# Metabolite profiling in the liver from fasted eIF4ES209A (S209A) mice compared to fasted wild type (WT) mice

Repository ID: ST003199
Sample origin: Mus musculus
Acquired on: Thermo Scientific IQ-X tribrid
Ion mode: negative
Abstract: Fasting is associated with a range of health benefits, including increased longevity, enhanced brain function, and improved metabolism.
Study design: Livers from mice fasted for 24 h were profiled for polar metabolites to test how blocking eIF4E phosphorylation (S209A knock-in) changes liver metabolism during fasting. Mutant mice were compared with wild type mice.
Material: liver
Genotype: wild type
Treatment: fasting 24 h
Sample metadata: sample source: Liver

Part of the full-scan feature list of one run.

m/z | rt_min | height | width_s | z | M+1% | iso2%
254.839 | 1.82 | 1.9e5 | 6 | - | - | -
568.362 | 1.82 | 1.7e5 | 7 | 1 | 39 | -
106.041 | 1.82 | 1.5e5 | 7 | - | - | -
163.908 | 1.82 | 1.4e5 | 4 | - | - | -
156.941 | 1.82 | 1.4e5 | 6 | - | - | -
304.676 | 1.82 | 1.3e5 | 7 | - | - | -
135.092 | 1.82 | 1.2e5 | 6 | - | - | -
609.331 | 1.82 | 1.2e5 | 7 | - | - | -
474.262 | 1.82 | 8.4e4 | 6 | - | - | -
93.035 | 1.82 | 7.8e4 | 9 | - | - | -
307.166 | 1.82 | 7.2e4 | 12 | - | - | -
240.124 | 1.82 | 5.8e4 | 6 | - | - | -
507.252 | 1.82 | 5.5e4 | 7 | - | - | -
377.270 | 1.82 | 3.8e4 | 7 | - | - | -
327.181 | 1.82 | 3.6e4 | 17 | - | - | -
522.356 | 1.84 | 2.4e5 | 9 | 1 | 32 | -
281.176 | 1.84 | 2.1e5 | 7 | - | - | -
542.326 | 1.84 | 2.0e5 | 10 | 1 | 24 | -
450.263 | 1.84 | 1.9e5 | 9 | 1 | 26 | -
165.056 | 1.84 | 1.5e5 | 7 | - | - | -
140.084 | 1.84 | 1.4e5 | 4 | - | - | -
585.332 | 1.84 | 1.2e5 | 10 | - | - | -
971.611 | 1.84 | 9.1e4 | 6 | 1 | 60 | -
159.030 | 1.84 | 8.1e4 | 6 | - | - | -
492.309 | 1.84 | 7.5e4 | 10 | - | - | -
578.257 | 1.84 | 6.0e4 | 9 | - | - | -
159.067 | 1.84 | 5.8e4 | 23 | - | - | -
218.082 | 1.84 | 4.3e4 | 6 | - | - | -
95.025 | 1.84 | 4.2e4 | 13 | - | - | -
135.045 | 1.84 | 4.0e4 | 6 | - | - | -
250.108 | 1.86 | 1.8e5 | 7 | - | - | -
563.346 | 1.86 | 1.7e5 | 9 | 1 | 20 | -
461.266 | 1.86 | 1.7e5 | 9 | 1 | 46 | -
947.612 | 1.86 | 1.5e5 | 7 | 1 | 49 | -
227.793 | 1.86 | 1.5e5 | 12 | - | - | -
253.217 | 1.86 | 1.5e5 | 9 | - | - | -
344.182 | 1.86 | 1.4e5 | 6 | - | - | -
483.251 | 1.86 | 1.1e5 | 7 | 1 | 46 | -
257.147 | 1.86 | 1.0e5 | 7 | 2 | 33 | -
520.340 | 1.86 | 9.9e4 | 7 | - | - | -
81.046 | 1.86 | 9.7e4 | 10 | - | - | -
956.599 | 1.86 | 8.1e4 | 7 | - | - | -
115.040 | 1.86 | 6.2e4 | 10 | - | - | -
316.632 | 1.86 | 5.9e4 | 7 | - | - | -
96.009 | 1.86 | 5.6e4 | 23 | - | - | -
258.135 | 1.86 | 5.5e4 | 9 | - | - | -
215.140 | 1.86 | 5.0e4 | 7 | - | - | -
959.614 | 1.86 | 4.6e4 | 9 | - | - | -
248.096 | 1.86 | 4.3e4 | 9 | - | - | -
488.278 | 1.86 | 4.2e4 | 7 | - | - | -
186.578 | 1.86 | 3.9e4 | 6 | - | - | -
301.202 | 1.86 | 3.9e4 | 6 | - | - | -
210.044 | 1.89 | 2.4e5 | 7 | - | - | -
570.341 | 1.89 | 2.4e5 | 9 | 1 | 35 | -
212.093 | 1.89 | 2.2e5 | 7 | - | - | -
932.598 | 1.89 | 2.1e5 | 10 | 1 | 51 | 15
264.636 | 1.89 | 2.0e5 | 7 | - | - | -
518.325 | 1.89 | 2.0e5 | 10 | 1 | 29 | -
460.258 | 1.89 | 1.7e5 | 10 | - | - | -
423.252 | 1.89 | 1.3e5 | 10 | - | - | -
173.118 | 1.89 | 1.3e5 | 7 | - | - | -
946.614 | 1.89 | 9.2e4 | 7 | - | - | -
952.568 | 1.89 | 8.7e4 | 9 | 1 | 54 | -
92.984 | 1.89 | 8.3e4 | 6 | - | - | -
112.040 | 1.89 | 8.0e4 | 12 | - | - | -
564.331 | 1.89 | 7.4e4 | 9 | 1 | 43 | -
272.639 | 1.89 | 7.0e4 | 10 | - | - | -
954.581 | 1.89 | 5.4e4 | 7 | - | - | -
151.016 | 1.89 | 5.2e4 | 7 | - | - | -
99.009 | 1.89 | 4.4e4 | 7 | - | - | -
504.308 | 1.89 | 4.2e4 | 9 | - | - | -
374.164 | 1.89 | 4.0e4 | 6 | - | - | -
602.309 | 1.89 | 4.0e4 | 6 | - | - | -
550.315 | 1.89 | 3.3e4 | 6 | - | - | -
309.207 | 1.89 | 2.2e4 | 15 | - | - | -
78.959 | 1.91 | 2.3e5 | 13 | - | - | -
184.098 | 1.91 | 1.8e5 | 7 | - | - | -
208.103 | 1.91 | 1.7e5 | 7 | - | - | -
930.582 | 1.91 | 1.7e5 | 10 | 1 | 45 | -
345.171 | 1.91 | 1.5e5 | 9 | - | - | -
942.583 | 1.91 | 1.3e5 | 7 | 1 | 46 | -
127.897 | 1.91 | 9.5e4 | 10 | - | - | -
132.868 | 1.91 | 9.5e4 | 17 | - | - | -
336.657 | 1.91 | 8.1e4 | 9 | 2 | 34 | -
139.080 | 1.91 | 7.1e4 | 6 | - | - | -
92.025 | 1.91 | 6.0e4 | 17 | - | - | -
203.129 | 1.91 | 4.4e4 | 6 | - | - | -
152.996 | 1.91 | 4.1e4 | 9 | - | - | -
132.049 | 1.91 | 3.6e4 | 6 | - | - | -
328.640 | 1.91 | 3.2e4 | 7 | - | - | -
354.247 | 1.91 | 3.2e4 | 7 | - | - | -
546.285 | 1.94 | 2.2e5 | 10 | 1 | 28 | -
653.415 | 1.94 | 1.9e5 | 6 | 1 | 29 | -
417.213 | 1.94 | 1.6e5 | 9 | 1 | 24 | -
199.007 | 1.94 | 1.1e5 | 6 | - | - | -
578.310 | 1.94 | 1.1e5 | 10 | 1 | 39 | -
349.202 | 1.94 | 9.8e4 | 7 | - | - | -
227.202 | 1.94 | 8.5e4 | 9 | - | - | -
468.249 | 1.94 | 8.4e4 | 9 | - | - | -
114.092 | 1.94 | 8.3e4 | 6 | - | - | -
339.078 | 1.94 | 7.4e4 | 6 | - | - | -
554.347 | 1.94 | 7.4e4 | 9 | - | - | -
185.082 | 1.94 | 7.1e4 | 9 | - | - | -
134.865 | 1.94 | 6.0e4 | 17 | - | - | -
419.257 | 1.94 | 5.4e4 | 9 | - | - | -
139.084 | 1.94 | 5.1e4 | 9 | - | - | -
102.309 | 1.94 | 4.4e4 | 9 | - | - | -
228.124 | 1.94 | 4.0e4 | 9 | - | - | -
475.306 | 1.94 | 3.2e4 | 10 | - | - | -
102.311 | 1.94 | 3.2e4 | 7 | - | - | -
136.863 | 1.94 | 3.0e4 | 12 | - | - | -
538.316 | 1.94 | 2.9e4 | 12 | - | - | -
403.249 | 1.94 | 2.9e4 | 6 | - | - | -
521.336 | 1.96 | 1.5e5 | 9 | - | - | -
601.323 | 1.96 | 1.2e5 | 9 | - | - | -
199.769 | 1.96 | 9.6e4 | 9 | 3 | 39 | -
431.219 | 1.96 | 5.8e4 | 10 | - | - | -
279.160 | 1.96 | 5.8e4 | 6 | - | - | -
535.315 | 1.96 | 5.0e4 | 6 | - | - | -
271.076 | 1.96 | 4.5e4 | 6 | - | - | -
542.346 | 1.96 | 4.3e4 | 9 | - | - | -
139.077 | 1.96 | 4.0e4 | 6 | - | - | -
97.066 | 1.96 | 3.7e4 | 6 | - | - | -
395.257 | 1.96 | 3.1e4 | 6 | - | - | -
135.030 | 1.96 | 2.4e4 | 9 | - | - | -
235.170 | 1.96 | 2.0e4 | 25 | - | - | -
237.091 | 1.98 | 1.6e5 | 7 | - | - | -
217.065 | 1.98 | 1.3e5 | 6 | - | - | -
264.138 | 1.98 | 1.2e5 | 7 | - | - | -
84.987 | 1.98 | 1.1e5 | 6 | - | - | -
542.310 | 1.98 | 8.9e4 | 7 | - | - | -
902.613 | 1.98 | 8.4e4 | 9 | 1 | 54 | -
113.024 | 1.98 | 7.4e4 | 7 | - | - | -
158.046 | 1.98 | 7.1e4 | 10 | - | - | -
265.119 | 1.98 | 6.8e4 | 6 | - | - | -
225.186 | 1.98 | 5.7e4 | 7 | - | - | -
183.077 | 1.98 | 5.4e4 | 6 | - | - | -
465.322 | 1.98 | 5.2e4 | 19 | - | - | -
395.220 | 1.98 | 5.1e4 | 9 | - | - | -
83.991 | 1.98 | 5.0e4 | 6 | - | - | -
239.140 | 1.98 | 5.0e4 | 59 | - | - | -
902.553 | 1.98 | 4.3e4 | 6 | - | - | -
363.254 | 1.98 | 4.1e4 | 6 | - | - | -
649.359 | 1.98 | 4.0e4 | 19 | - | - | -
661.387 | 1.98 | 4.0e4 | 12 | - | - | -
188.039 | 1.98 | 3.8e4 | 9 | - | - | -
185.046 | 1.98 | 3.0e4 | 50 | - | - | -
451.343 | 1.98 | 2.5e4 | 12 | - | - | -
219.176 | 1.98 | 2.0e4 | 31 | - | - | -
308.187 | 1.98 | 2.0e4 | 9 | - | - | -
345.207 | 2.01 | 1.8e5 | 7 | 1 | 23 | -
228.010 | 2.01 | 1.4e5 | 7 | 2 | 24 | -
528.294 | 2.01 | 1.3e5 | 9 | - | - | -
220.065 | 2.01 | 1.2e5 | 6 | - | - | -
381.205 | 2.01 | 8.3e4 | 9 | - | - | -
215.083 | 2.01 | 8.3e4 | 6 | - | - | -
201.125 | 2.01 | 5.1e4 | 7 | - | - | -
503.302 | 2.01 | 4.5e4 | 16 | - | - | -
242.094 | 2.01 | 4.4e4 | 6 | - | - | -
241.119 | 2.01 | 4.3e4 | 6 | - | - | -
255.026 | 2.01 | 3.8e4 | 7 | - | - | -
145.051 | 2.01 | 3.6e4 | 10 | - | - | -
509.276 | 2.01 | 2.9e4 | 6 | - | - | -
453.262 | 2.01 | 2.6e4 | 7 | - | - | -
223.170 | 2.01 | 2.4e4 | 6 | - | - | -
455.197 | 2.01 | 2.2e4 | 10 | - | - | -
122.025 | 2.01 | 1.7e4 | 9 | - | - | -
294.154 | 2.01 | 1.6e4 | 7 | - | - | -
94.030 | 2.01 | 1.3e4 | 27 | - | - | -
126.002 | 2.03 | 2.3e5 | 9 | - | - | -
128.586 | 2.03 | 1.1e5 | 7 | - | - | -
200.093 | 2.03 | 6.6e4 | 9 | - | - | -
199.170 | 2.03 | 6.1e4 | 10 | - | - | -
240.099 | 2.03 | 5.0e4 | 6 | - | - | -
378.201 | 2.03 | 2.7e4 | 9 | - | - | -
93.001 | 2.06 | 2.2e5 | 7 | - | - | -
169.992 | 2.06 | 1.5e5 | 6 | - | - | -
96.960 | 2.06 | 8.5e4 | 13 | - | - | -
143.071 | 2.06 | 7.7e4 | 16 | - | - | -
313.100 | 2.06 | 6.1e4 | 7 | - | - | -
112.077 | 2.06 | 5.1e4 | 6 | - | - | -
92.022 | 2.06 | 4.8e4 | 7 | - | - | -
134.084 | 2.06 | 3.8e4 | 7 | - | - | -
269.176 | 2.06 | 3.7e4 | 15 | - | - | -
93.019 | 2.06 | 3.1e4 | 12 | - | - | -
329.650 | 2.06 | 2.7e4 | 6 | - | - | -
539.286 | 2.06 | 2.6e4 | 6 | - | - | -
155.083 | 2.08 | 1.3e5 | 6 | - | - | -
83.014 | 2.08 | 4.3e4 | 7 | - | - | -
79.957 | 2.08 | 3.8e4 | 12 | - | - | -
171.078 | 2.08 | 3.5e4 | 10 | - | - | -
206.049 | 2.08 | 3.2e4 | 12 | - | - | -
127.034 | 2.11 | 1.8e5 | 4 | - | - | -
216.015 | 2.11 | 1.6e5 | 7 | - | - | -
189.004 | 2.11 | 1.6e5 | 9 | - | - | -
267.160 | 2.11 | 1.5e5 | 6 | - | - | -
133.077 | 2.11 | 1.4e5 | 6 | - | - | -
464.302 | 2.11 | 1.4e5 | 6 | 1 | 28 | -
293.151 | 2.11 | 1.4e5 | 12 | - | - | -
251.129 | 2.11 | 1.4e5 | 6 | - | - | -
171.024 | 2.11 | 1.4e5 | 4 | - | - | -
377.197 | 2.11 | 1.2e5 | 15 | - | - | -
145.014 | 2.11 | 1.1e5 | 9 | - | - | -
80.965 | 2.11 | 1.0e5 | 57 | - | - | -
139.051 | 2.11 | 9.9e4 | 9 | - | - | -
231.135 | 2.11 | 8.7e4 | 9 | - | - | -
676.349 | 2.11 | 7.8e4 | 6 | - | - | -
195.098 | 2.11 | 7.8e4 | 6 | - | - | -
587.308 | 2.11 | 7.4e4 | 6 | - | - | -
179.571 | 2.11 | 7.0e4 | 6 | - | - | -
391.209 | 2.11 | 6.8e4 | 7 | - | - | -
485.328 | 2.11 | 5.4e4 | 7 | - | - | -
234.081 | 2.11 | 5.4e4 | 7 | - | - | -
180.579 | 2.11 | 5.1e4 | 7 | - | - | -
422.718 | 2.11 | 4.9e4 | 6 | - | - | -
218.049 | 2.11 | 4.3e4 | 6 | - | - | -
291.125 | 2.11 | 4.1e4 | 9 | - | - | -
97.041 | 2.11 | 4.0e4 | 9 | - | - | -
153.982 | 2.11 | 3.6e4 | 7 | - | - | -
218.024 | 2.11 | 2.8e4 | 7 | - | - | -
178.051 | 2.13 | 2.2e5 | 4 | - | - | -
114.056 | 2.13 | 2.0e5 | 7 | - | - | -
260.151 | 2.13 | 1.8e5 | 7 | - | - | -
227.140 | 2.13 | 1.6e5 | 9 | - | - | -
170.082 | 2.13 | 1.4e5 | 7 | - | - | -
98.025 | 2.13 | 1.1e5 | 55 | - | - | -
330.138 | 2.13 | 9.9e4 | 6 | - | - | -
258.135 | 2.13 | 9.9e4 | 6 | - | - | -
171.139 | 2.13 | 9.5e4 | 6 | - | - | -
201.095 | 2.13 | 9.4e4 | 4 | - | - | -
250.158 | 2.13 | 9.2e4 | 7 | - | - | -
273.092 | 2.13 | 9.1e4 | 7 | - | - | -
167.046 | 2.13 | 8.9e4 | 10 | - | - | -
241.073 | 2.13 | 8.5e4 | 6 | - | - | -
157.087 | 2.13 | 8.3e4 | 6 | - | - | -
169.018 | 2.13 | 7.5e4 | 4 | - | - | -
162.023 | 2.13 | 6.9e4 | 7 | - | - | -
335.223 | 2.13 | 6.5e4 | 7 | - | - | -
124.007 | 2.13 | 6.4e4 | 10 | - | - | -
171.066 | 2.13 | 5.9e4 | 7 | - | - | -
193.026 | 2.13 | 5.2e4 | 4 | - | - | -
501.322 | 2.13 | 5.0e4 | 10 | - | - | -
329.668 | 2.13 | 4.7e4 | 6 | - | - | -
116.072 | 2.13 | 4.6e4 | 7 | - | - | -
347.187 | 2.13 | 4.3e4 | 6 | - | - | -
202.055 | 2.13 | 4.2e4 | 6 | - | - | -
115.004 | 2.13 | 3.9e4 | 16 | - | - | -
393.192 | 2.13 | 3.8e4 | 7 | - | - | -
421.260 | 2.13 | 3.6e4 | 15 | - | - | -
141.067 | 2.13 | 3.6e4 | 7 | - | - | -
215.002 | 2.13 | 3.4e4 | 6 | - | - | -
471.312 | 2.13 | 3.0e4 | 6 | - | - | -
212.024 | 2.13 | 2.9e4 | 9 | - | - | -
152.072 | 2.13 | 2.8e4 | 15 | - | - | -
174.023 | 2.13 | 2.5e4 | 6 | - | - | -
321.207 | 2.13 | 2.4e4 | 12 | - | - | -
265.146 | 2.13 | 2.4e4 | 7 | - | - | -
124.040 | 2.13 | 2.2e4 | 25 | - | - | -
423.276 | 2.15 | 2.4e5 | 7 | 1 | 30 | -
253.145 | 2.15 | 2.4e5 | 4 | - | - | -
152.535 | 2.15 | 2.2e5 | 7 | 2 | 15 | -
127.051 | 2.15 | 2.1e5 | 6 | - | - | -
128.035 | 2.15 | 2.0e5 | 20 | - | - | -
512.269 | 2.15 | 2.0e5 | 6 | 1 | 31 | -
100.077 | 2.15 | 1.7e5 | 4 | - | - | -
349.202 | 2.15 | 1.7e5 | 6 | - | - | -
251.104 | 2.15 | 1.7e5 | 4 | - | - | -
224.166 | 2.15 | 1.7e5 | 6 | - | - | -
245.093 | 2.15 | 1.6e5 | 4 | - | - | -
379.249 | 2.15 | 1.2e5 | 4 | - | - | -
498.290 | 2.15 | 1.2e5 | 7 | - | - | -
143.035 | 2.15 | 1.1e5 | 47 | - | - | -
116.035 | 2.15 | 1.1e5 | 6 | - | - | -
126.069 | 2.15 | 1.1e5 | 4 | - | - | -
203.050 | 2.15 | 1.0e5 | 4 | - | - | -
581.267 | 2.15 | 9.4e4 | 4 | - | - | -
272.169 | 2.15 | 8.5e4 | 4 | - | - | -
186.114 | 2.15 | 8.4e4 | 4 | - | - | -
285.171 | 2.15 | 8.1e4 | 6 | - | - | -
361.202 | 2.15 | 8.0e4 | 6 | - | - | -
279.135 | 2.15 | 7.8e4 | 4 | - | - | -
84.046 | 2.15 | 7.2e4 | 4 | - | - | -
147.066 | 2.15 | 7.0e4 | 7 | - | - | -
157.051 | 2.15 | 6.9e4 | 52 | - | - | -
306.077 | 2.15 | 6.8e4 | 12 | - | - | -
253.047 | 2.15 | 6.8e4 | 6 | - | - | -
476.279 | 2.15 | 6.4e4 | 7 | - | - | -
273.171 | 2.15 | 6.3e4 | 7 | - | - | -
571.289 | 2.15 | 5.9e4 | 4 | - | - | -
174.077 | 2.15 | 5.7e4 | 6 | - | - | -
169.062 | 2.15 | 5.3e4 | 6 | - | - | -
562.281 | 2.15 | 5.1e4 | 6 | - | - | -
283.155 | 2.15 | 5.1e4 | 4 | - | - | -
145.063 | 2.15 | 5.0e4 | 7 | - | - | -
351.218 | 2.15 | 4.7e4 | 7 | - | - | -
499.307 | 2.15 | 4.2e4 | 7 | - | - | -
175.025 | 2.15 | 4.1e4 | 6 | - | - | -
227.104 | 2.15 | 3.7e4 | 4 | - | - | -
221.068 | 2.15 | 3.4e4 | 4 | - | - | -
467.338 | 2.15 | 3.2e4 | 9 | - | - | -
148.044 | 2.15 | 2.8e4 | 10 | - | - | -
840.539 | 2.15 | 2.2e4 | 16 | - | - | -
111.045 | 2.15 | 2.2e4 | 15 | - | - | -
213.077 | 2.15 | 1.5e4 | 17 | - | - | -
308.099 | 2.18 | 1.8e5 | 6 | - | - | -
230.104 | 2.18 | 1.4e5 | 6 | - | - | -
524.279 | 2.18 | 1.3e5 | 7 | - | - | -
85.029 | 2.18 | 1.3e5 | 53 | - | - | -
478.294 | 2.18 | 1.2e5 | 7 | - | - | -
762.508 | 2.18 | 9.4e4 | 10 | 1 | 48 | -
843.559 | 2.18 | 9.4e4 | 18 | - | - | -
500.279 | 2.18 | 9.3e4 | 9 | - | - | -
219.078 | 2.18 | 7.7e4 | 6 | - | - | -
568.268 | 2.18 | 7.1e4 | 9 | 1 | 28 | -
143.108 | 2.18 | 7.0e4 | 9 | - | - | -
177.023 | 2.18 | 5.2e4 | 18 | - | - | -
187.109 | 2.18 | 4.0e4 | 7 | - | - | -
272.136 | 2.18 | 3.7e4 | 7 | - | - | -
892.571 | 2.18 | 3.4e4 | 16 | 1 | 55 | -
148.077 | 2.18 | 3.4e4 | 6 | - | - | -
122.072 | 2.18 | 3.0e4 | 25 | - | - | -
241.145 | 2.18 | 2.7e4 | 4 | - | - | -
817.543 | 2.18 | 2.7e4 | 12 | - | - | -
788.524 | 2.18 | 2.5e4 | 8 | - | - | -
524.300 | 2.18 | 2.5e4 | 6 | - | - | -
105.019 | 2.18 | 2.4e4 | 15 | - | - | -
145.087 | 2.18 | 2.2e4 | 6 | - | - | -
146.046 | 2.18 | 2.0e4 | 20 | - | - | -
846.585 | 2.18 | 1.9e4 | 18 | - | - | -
285.135 | 2.18 | 1.6e4 | 18 | - | - | -
84.009 | 2.18 | 1.5e4 | 24 | - | - | -
211.061 | 2.18 | 1.3e4 | 27 | - | - | -
88.988 | 2.20 | 5.6e4 | 17 | - | - | -
140.072 | 2.20 | 5.6e4 | 29 | - | - | -
134.895 | 2.20 | 5.2e4 | 20 | - | - | -
184.062 | 2.20 | 2.9e4 | 29 | - | - | -
109.041 | 2.20 | 2.8e4 | 20 | - | - | -
98.061 | 2.20 | 2.8e4 | 24 | - | - | -
553.236 | 2.20 | 2.8e4 | 6 | - | - | -
215.056 | 2.20 | 2.7e4 | 30 | - | - | -
346.056 | 2.20 | 2.1e4 | 15 | - | - | -
282.099 | 2.20 | 1.5e4 | 23 | - | - | -
594.242 | 2.23 | 2.3e5 | 8 | 1 | 30 | -
297.616 | 2.23 | 1.2e5 | 11 | 2 | 41 | -
85.004 | 2.23 | 9.2e4 | 12 | - | - | -
83.025 | 2.23 | 9.1e4 | 12 | - | - | -
300.652 | 2.23 | 5.2e4 | 9 | 2 | 32 | -
100.986 | 2.23 | 3.6e4 | 33 | - | - | -
295.228 | 2.23 | 2.7e4 | 14 | - | - | -
170.997 | 2.23 | 2.1e4 | 25 | - | - | -
135.971 | 2.23 | 1.7e4 | 36 | - | - | -
229.072 | 2.23 | 1.7e4 | 24 | - | - | -
91.040 | 2.23 | 1.5e4 | 27 | - | - | -
477.322 | 2.23 | 1.4e4 | 8 | - | - | -
602.312 | 2.25 | 6.6e4 | 14 | 1 | 33 | -
175.061 | 2.25 | 5.7e4 | 6 | - | - | -
110.036 | 2.25 | 1.9e4 | 39 | - | - | -
133.992 | 2.28 | 1.5e5 | 14 | - | - | -
195.051 | 2.28 | 2.0e4 | 23 | - | - | -
271.155 | 2.28 | 1.9e4 | 11 | - | - | -
103.999 | 2.28 | 1.6e4 | 22 | - | - | -
404.193 | 2.31 | 7.3e4 | 12 | 1 | 22 | -
162.903 | 2.31 | 4.1e4 | 9 | - | - | -
164.902 | 2.31 | 1.5e4 | 8 | - | - | -
146.908 | 2.33 | 1.9e5 | 9 | - | - | -
148.907 | 2.33 | 8.7e4 | 9 | - | - | -
178.881 | 2.33 | 4.4e4 | 8 | - | - | -
108.020 | 2.33 | 3.3e4 | 8 | - | - | -
133.087 | 2.33 | 2.6e4 | 11 | - | - | -
180.879 | 2.33 | 2.0e4 | 6 | - | - | -
205.036 | 2.33 | 1.5e4 | 11 | - | - | -
229.145 | 2.38 | 5.0e4 | 14 | 1 | 13 | -
225.150 | 2.38 | 1.6e4 | 15 | - | - | -
199.997 | 2.41 | 1.2e5 | 15 | 2 | 18 | -
136.992 | 2.41 | 5.3e4 | 12 | - | - | -
114.069 | 2.41 | 2.8e4 | 12 | - | - | -
279.996 | 2.41 | 1.4e4 | 11 | - | - | -
121.036 | 2.43 | 3.9e4 | 8 | - | - | -
149.036 | 2.46 | 1.4e5 | 11 | 1 | 7 | -
121.043 | 2.49 | 8.6e4 | 12 | 1 | 9 | 23
121.045 | 2.49 | 7.0e4 | 11 | 1 | 11 | 29
205.029 | 2.49 | 3.4e4 | 21 | - | - | -
121.049 | 2.49 | 1.4e4 | 8 | - | - | -
121.034 | 2.49 | 1.3e4 | 11 | - | - | -
308.099 | 2.51 | 5.8e4 | 11 | - | - | -
339.088 | 2.51 | 2.6e4 | 18 | - | - | -
126.069 | 2.51 | 1.5e4 | 12 | - | - | -
137.036 | 2.54 | 1.7e5 | 14 | 1 | 6 | -
190.029 | 2.54 | 1.3e5 | 12 | 1 | 5 | 11
125.036 | 2.54 | 1.2e5 | 14 | 1 | 5 | -
204.034 | 2.54 | 5.9e4 | 17 | - | - | -
210.044 | 2.54 | 4.5e4 | 15 | - | - | -
257.078 | 2.54 | 2.5e4 | 12 | - | - | -
207.045 | 2.54 | 2.1e4 | 14 | - | - | -
93.046 | 2.54 | 1.9e4 | 12 | - | - | -
231.051 | 2.54 | 1.5e4 | 18 | - | - | -
159.030 | 2.54 | 1.4e4 | 12 | - | - | -
277.060 | 2.54 | 1.3e4 | 8 | - | - | -
241.083 | 2.56 | 1.1e5 | 14 | 1 | 10 | -
112.041 | 2.56 | 8.6e4 | 25 | - | - | -
